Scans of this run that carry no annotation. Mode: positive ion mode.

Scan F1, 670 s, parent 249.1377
strong (>30%): 81.0693 93.0701 95.0134 105.0689 119.0862 161.0944
medium (5-30%): 79.0555 85.0251 91.0573 95.0846 107.0823 109.0633 147.0807 163.1093

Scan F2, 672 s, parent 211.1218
strong (>30%): 151.0752
medium (5-30%): 67.0530 79.0504 81.0690 93.0707 95.0484 95.0868 105.0727 123.0795 133.0651 152.0764
weak (<5%): 109.0639 124.0875 153.0809

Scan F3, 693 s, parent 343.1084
strong (>30%): 213.0933 241.0867 269.0805
medium (5-30%): 91.0541 92.0559 167.0360 214.0918 226.0647 240.2294 242.0905 287.0908 287.1519 288.0907 330.0785

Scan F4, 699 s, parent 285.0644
strong (>30%): 147.0454 167.0342 242.0547 270.0510
medium (5-30%): 121.0701 134.0706 153.0137 177.1158 271.0539

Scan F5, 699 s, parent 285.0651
strong (>30%): 147.0402 167.0319 242.0563 270.0508
medium (5-30%): 81.0714 91.0514 107.0858 123.0516 133.0640 147.1424 153.0163 255.0705 271.0528

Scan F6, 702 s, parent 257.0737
strong (>30%): 131.0495 153.0180 255.0652
medium (5-30%): 93.0695 103.0546 105.0683 107.0849 147.1197 154.0211 165.1248 257.0762
weak (<5%): 79.0569 95.0866 107.0463

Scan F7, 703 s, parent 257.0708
strong (>30%): 131.0493 153.0183
medium (5-30%): 103.0550 154.0223 255.0647
weak (<5%): 79.0538 107.0497 132.0512 147.1149 151.0385 173.0591

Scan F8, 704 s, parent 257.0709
strong (>30%): 131.0488 153.0182
medium (5-30%): 103.0539 154.0232 255.0651
weak (<5%): 91.0543 107.0502 132.0503 151.0379 165.1259

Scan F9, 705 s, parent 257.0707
strong (>30%): 131.0495 153.0182
medium (5-30%): 103.0542 154.0216
weak (<5%): 79.0537 91.0550 107.0489 132.0516 173.0606 255.0663

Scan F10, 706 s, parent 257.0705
strong (>30%): 131.0491 153.0182
medium (5-30%): 103.0543 154.0225
weak (<5%): 107.0497 132.0537 151.0382 255.0642

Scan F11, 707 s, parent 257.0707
strong (>30%): 131.0494 153.0183
medium (5-30%): 103.0546 154.0218
weak (<5%): 79.0540 91.0532 107.0490 132.0518 151.0381 173.0604 255.0634

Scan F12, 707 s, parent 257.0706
strong (>30%): 131.0494 153.0186
medium (5-30%): 103.0543 154.0214
weak (<5%): 79.0532 91.0546 107.0488 132.0528 151.0405 173.0593 255.0664

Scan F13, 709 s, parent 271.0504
strong (>30%): 153.0178 165.0137 197.1085 199.0823

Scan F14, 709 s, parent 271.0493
strong (>30%): 105.0293 153.0178
medium (5-30%): 197.0709 243.0724

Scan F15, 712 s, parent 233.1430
strong (>30%): 81.0680 95.0134
medium (5-30%): 81.0310 82.0737 85.0637 93.0667 95.0439 95.0833 121.0959 123.1164 159.0754 169.1019 188.1354

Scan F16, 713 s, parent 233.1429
strong (>30%): 95.0116
medium (5-30%): 79.0532 81.0318 81.0714 93.0682 95.0470 95.0826 96.0167 123.1144 131.0797
weak (<5%): 121.0984 130.0731 163.1238 177.0892

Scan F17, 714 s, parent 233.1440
strong (>30%): 81.0689 95.0126
medium (5-30%): 79.0517 81.0327 85.0715 96.0172 123.1190
weak (<5%): 69.0709 95.0521 105.0706

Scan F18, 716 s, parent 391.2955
strong (>30%): 69.0691 81.0701 83.0852 95.0850 97.1009 109.1030 121.1001 123.1173 135.1181 149.1336 245.2247 263.2356 281.2477 355.2842

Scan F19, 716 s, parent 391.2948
strong (>30%): 69.0696 81.0698 83.0854 95.0855 97.1005 109.1009 121.1025 123.1164 135.1171 149.1320 245.2282 263.2373 281.2482 355.2843

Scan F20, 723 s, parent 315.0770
strong (>30%): 149.0236 153.0171 199.0756 227.0697 255.0642
medium (5-30%): 154.0196 200.0786 228.0725 256.0756 271.0484 273.0741
weak (<5%): 135.0393 150.0235 300.9186

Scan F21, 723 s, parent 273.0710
strong (>30%): 271.0587
medium (5-30%): 105.0343 149.0212 153.0168 199.0739 200.0742 216.0769 227.0666
weak (<5%): 103.0514 137.0297 161.0629 170.0632 197.0494 271.1736

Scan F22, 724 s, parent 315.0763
strong (>30%): 149.0231 153.0186 199.0757 227.0701 255.0637
medium (5-30%): 150.0282 154.0235 200.0786 228.0717 256.0692 273.0740
weak (<5%): 91.0551 103.0537 274.0803

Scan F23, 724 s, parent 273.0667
strong (>30%): 271.0603
medium (5-30%): 105.0320 149.0224 153.0187 199.0726
weak (<5%): 91.0526 103.0517 154.0243 165.0153 175.0731 200.0733 227.0763 256.1393

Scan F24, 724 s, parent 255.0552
strong (>30%): 153.0173 199.0738
medium (5-30%): 93.0869 95.0842 103.0536 107.0927 131.0874 147.1153 149.0242 151.0748 157.0446 165.1274 181.0643 199.1470

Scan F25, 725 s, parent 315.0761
strong (>30%): 149.0235 153.0182 199.0755 227.0698 255.0646
medium (5-30%): 154.0213 200.0797 228.0742 256.0692 273.0755
weak (<5%): 91.0538 150.0262 229.0768 274.0769

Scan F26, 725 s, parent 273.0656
strong (>30%): 153.0178 199.0752 271.0581
medium (5-30%): 91.0542 105.0345 149.0243 200.0820 227.0724 273.0663
weak (<5%): 103.0516 131.0909 209.0597 228.0704 255.0636

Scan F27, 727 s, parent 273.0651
strong (>30%): 149.0240 153.0182 199.0754 271.0595
medium (5-30%): 91.0531 154.0213 200.0767 227.0684 255.0661
weak (<5%): 121.0259 150.0279 181.0603 197.0794 228.0680

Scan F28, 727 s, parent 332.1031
strong (>30%): 153.0185 199.0758 227.0686 255.0663 273.0755
medium (5-30%): 93.0693 149.0206 149.0518 200.0769 200.1178 228.0703 256.0669 274.0742
weak (<5%): 154.0207

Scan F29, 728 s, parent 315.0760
strong (>30%): 149.0233 153.0185 199.0752 227.0702 255.0647
medium (5-30%): 200.0789 228.0733 273.0748
weak (<5%): 91.0544 150.0268 154.0218 256.0676

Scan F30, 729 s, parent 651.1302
strong (>30%): 337.0700
medium (5-30%): 338.0688 355.0736
weak (<5%): 355.1161 356.0781

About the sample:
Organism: Eremophila alternifolia
Acquired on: micrOTOF-Q II
Setting: eremean
Phylogenetic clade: ag
Material: leaf extract
Dataset: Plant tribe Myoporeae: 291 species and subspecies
